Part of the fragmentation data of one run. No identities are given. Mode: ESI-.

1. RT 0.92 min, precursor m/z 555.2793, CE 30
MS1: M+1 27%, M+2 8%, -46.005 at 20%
555.281 Th / 100; 555.391 Th / 1

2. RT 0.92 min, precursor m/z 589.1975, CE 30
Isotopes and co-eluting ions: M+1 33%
78.919 Th / 100; 555.280 Th / 20

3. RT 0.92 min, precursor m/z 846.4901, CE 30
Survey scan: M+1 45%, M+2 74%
750.542 Th / 45; 752.558 Th / 100; 846.498 Th / 19

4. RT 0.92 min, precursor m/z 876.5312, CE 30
752.551 Th / 5; 780.588 Th / 100; 782.595 Th / 14

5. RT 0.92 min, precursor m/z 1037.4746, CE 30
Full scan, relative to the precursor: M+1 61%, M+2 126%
78.918 Th / 11; 80.917 Th / 2; 752.553 Th / 1; 780.589 Th / 4; 847.469 Th / 1; 848.494 Th / 7; 876.543 Th / 1; 876.593 Th / 1; 1035.943 Th / 1; 1037.486 Th / 100

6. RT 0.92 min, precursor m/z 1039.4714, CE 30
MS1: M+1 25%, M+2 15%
78.919 Th / 26; 80.917 Th / 100; 1037.461 Th / 14; 1037.475 Th / 12

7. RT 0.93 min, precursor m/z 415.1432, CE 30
78.919 Th / 100; 80.916 Th / 42; 295.170 Th / 5

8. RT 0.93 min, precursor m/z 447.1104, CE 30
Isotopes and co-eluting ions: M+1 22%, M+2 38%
78.921 Th / 39; 80.916 Th / 56; 112.041 Th / 27; 129.019 Th / 28; 219.067 Th / 18; 231.061 Th / 17; 276.088 Th / 100; 311.296 Th / 67; 393.128 Th / 25; 415.154 Th / 21

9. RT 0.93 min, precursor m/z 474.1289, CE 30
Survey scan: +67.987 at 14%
61.988 Th / 100; 142.049 Th / 11; 149.033 Th / 7; 177.032 Th / 9; 223.071 Th / 33; 241.080 Th / 7; 267.100 Th / 8; 281.249 Th / 13; 317.135 Th / 8; 349.162 Th / 7

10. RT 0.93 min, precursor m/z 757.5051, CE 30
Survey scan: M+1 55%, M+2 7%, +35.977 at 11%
253.219 Th / 1; 661.419 Th / 1; 755.066 Th / 1; 757.511 Th / 100

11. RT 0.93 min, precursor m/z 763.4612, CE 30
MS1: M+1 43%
757.469 Th / 1; 757.487 Th / 1; 757.515 Th / 1; 761.045 Th / 2; 763.466 Th / 100

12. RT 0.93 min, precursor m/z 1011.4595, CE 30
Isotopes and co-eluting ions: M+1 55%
78.919 Th / 16; 80.916 Th / 1; 752.544 Th / 4; 752.566 Th / 4; 822.469 Th / 2; 1011.458 Th / 100

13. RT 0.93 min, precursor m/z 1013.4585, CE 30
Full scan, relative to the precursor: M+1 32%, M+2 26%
78.917 Th / 3; 80.917 Th / 8; 824.507 Th / 2; 1011.480 Th / 6; 1013.469 Th / 100

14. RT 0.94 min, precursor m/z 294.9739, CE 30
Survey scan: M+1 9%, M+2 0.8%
80.917 Th / 100

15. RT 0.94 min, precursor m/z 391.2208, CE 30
150.023 Th / 5; 177.035 Th / 5; 255.230 Th / 100

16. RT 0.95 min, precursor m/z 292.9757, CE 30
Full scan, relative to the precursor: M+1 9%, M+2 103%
78.919 Th / 100

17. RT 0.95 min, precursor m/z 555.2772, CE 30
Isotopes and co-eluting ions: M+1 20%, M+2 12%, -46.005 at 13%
225.004 Th / 1; 555.280 Th / 100

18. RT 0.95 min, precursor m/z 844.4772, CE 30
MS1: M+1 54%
750.544 Th / 100; 844.489 Th / 10

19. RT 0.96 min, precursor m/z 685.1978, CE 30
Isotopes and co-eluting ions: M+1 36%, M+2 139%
78.918 Th / 14; 561.246 Th / 100; 685.198 Th / 47

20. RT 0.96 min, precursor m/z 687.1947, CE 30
80.916 Th / 11; 561.247 Th / 100; 563.245 Th / 7; 687.192 Th / 49

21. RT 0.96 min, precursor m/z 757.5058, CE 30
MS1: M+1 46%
752.554 Th / 1; 757.511 Th / 100

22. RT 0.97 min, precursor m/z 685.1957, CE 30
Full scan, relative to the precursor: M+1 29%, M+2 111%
78.919 Th / 12; 561.245 Th / 100; 605.277 Th / 5; 685.202 Th / 53

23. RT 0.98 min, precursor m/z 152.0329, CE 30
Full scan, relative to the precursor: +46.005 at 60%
78.919 Th / 100; 122.034 Th / 17

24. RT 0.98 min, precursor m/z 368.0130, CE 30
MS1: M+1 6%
78.922 Th / 7; 80.916 Th / 100; 350.272 Th / 7

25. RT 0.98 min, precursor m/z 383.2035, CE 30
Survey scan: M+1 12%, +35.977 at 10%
78.918 Th / 5; 80.916 Th / 5; 97.029 Th / 11; 138.054 Th / 7; 139.079 Th / 9; 140.031 Th / 8; 169.052 Th / 6; 175.046 Th / 7; 347.258 Th / 100; 365.257 Th / 19

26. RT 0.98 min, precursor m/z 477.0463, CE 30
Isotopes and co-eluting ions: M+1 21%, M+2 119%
78.918 Th / 100; 80.916 Th / 11

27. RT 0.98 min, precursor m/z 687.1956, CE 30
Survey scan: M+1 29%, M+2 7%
80.916 Th / 13; 561.245 Th / 100; 563.242 Th / 8; 564.328 Th / 6; 687.199 Th / 50

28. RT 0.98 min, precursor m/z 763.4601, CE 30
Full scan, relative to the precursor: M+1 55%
763.468 Th / 100; 763.521 Th / 1; 763.800 Th / 1

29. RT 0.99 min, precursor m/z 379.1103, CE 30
78.918 Th / 100; 96.006 Th / 27; 112.037 Th / 27; 126.058 Th / 43; 139.021 Th / 35; 143.975 Th / 25; 154.048 Th / 26; 166.015 Th / 66; 197.112 Th / 24; 279.092 Th / 28

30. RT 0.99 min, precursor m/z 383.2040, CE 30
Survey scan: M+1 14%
78.918 Th / 5; 97.025 Th / 7; 133.060 Th / 4; 137.059 Th / 9; 138.055 Th / 7; 141.091 Th / 6; 169.050 Th / 16; 258.066 Th / 10; 347.251 Th / 100; 365.264 Th / 10

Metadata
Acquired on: ABI Sciex 6600 TripleTOF
Preparation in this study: Frozen holobiont ground, extracted with methanol/acetonitrile/water (2:2:1), dried, reconstituted in acetonitrile/water; HILIC (BEH Amide) LC-MS/MS on TripleTOF 6600, IDA, positive and negative modes.
Sample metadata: method: HILIC, negative mode; run type: pooled QC; sample source: holobiont; material: Holobiont; chromatography: HILIC; ACQUITY UPLC BEH Amide (100 x 2.1mm,1.7um)
Data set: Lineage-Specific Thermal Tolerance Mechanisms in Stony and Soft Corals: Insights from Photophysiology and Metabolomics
